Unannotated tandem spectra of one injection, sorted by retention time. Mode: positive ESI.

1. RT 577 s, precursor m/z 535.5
# DOMINANT, above 33% of base peak
227.0	535.5
# INTERMEDIATE, 8-33%
207.2	227.4	235.2	362.9	363.9	465.2	467.2	491.2	498.9	501.8	503.8	532.3	533.3	535.3	535.4	535.5

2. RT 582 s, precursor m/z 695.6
# DOMINANT, above 33% of base peak
226.9	311.3	362.9	693.6	695.6
# INTERMEDIATE, 8-33%
83.5	109.1	159.0	287.2	345.0	426.9	458.7	491.9	498.9	503.4	648.1	671.1	692.4

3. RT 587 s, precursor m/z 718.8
# DOMINANT, above 33% of base peak
227.0	242.9	430.9	515.0	579.9	634.9	647.4	682.5	697.5	699.7	702.5	702.9	710.3	715.5	716.2	716.7	716.8	716.9

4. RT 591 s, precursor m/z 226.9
# DOMINANT, above 33% of base peak
91.0	159.0
# INTERMEDIATE, 8-33%
77.5	78.8	91.1	155.8	158.8	159.6	160.0	160.6	170.2	193.2	227.0	227.2
# MINOR, below 8%
159.0	159.3	159.5	182.9

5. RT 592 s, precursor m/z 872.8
# DOMINANT, above 33% of base peak
159.0	227.0	362.9
# INTERMEDIATE, 8-33%
91.0	216.0	250.2	313.1	363.9	430.9	431.9	498.9	536.5	566.4	634.9	770.9	771.9	846.2	870.4

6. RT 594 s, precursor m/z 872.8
# DOMINANT, above 33% of base peak
159.0	227.0	362.9	430.9	498.9
# INTERMEDIATE, 8-33%
91.0	94.3	119.1	154.8	226.9	330.2	456.9	566.9	613.5	634.9	643.4	702.9	838.8

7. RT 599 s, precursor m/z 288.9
# DOMINANT, above 33% of base peak
220.9
# INTERMEDIATE, 8-33%
91.0	130.9	174.9	183.5	214.9	219.9	221.9	237.9	243.9	244.9	248.9	249.9	250.9	257.5	268.9	271.9	288.9

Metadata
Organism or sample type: Homo sapiens
Acquired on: maXis
Preparation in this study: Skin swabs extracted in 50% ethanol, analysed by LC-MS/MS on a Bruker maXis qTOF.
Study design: Skin swab samples were collected from 17 facial spots of one volunteer every day for 10 days to map the skin surface chemistry over time. Beauty products used by the subject were also analysed to relate skin molecules to product exposure.
Run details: time: day 1; material: facial skin swab
Dataset: 3D molecular analysis of skin surface Time Course -man-Face. MS/MS Data
Accession: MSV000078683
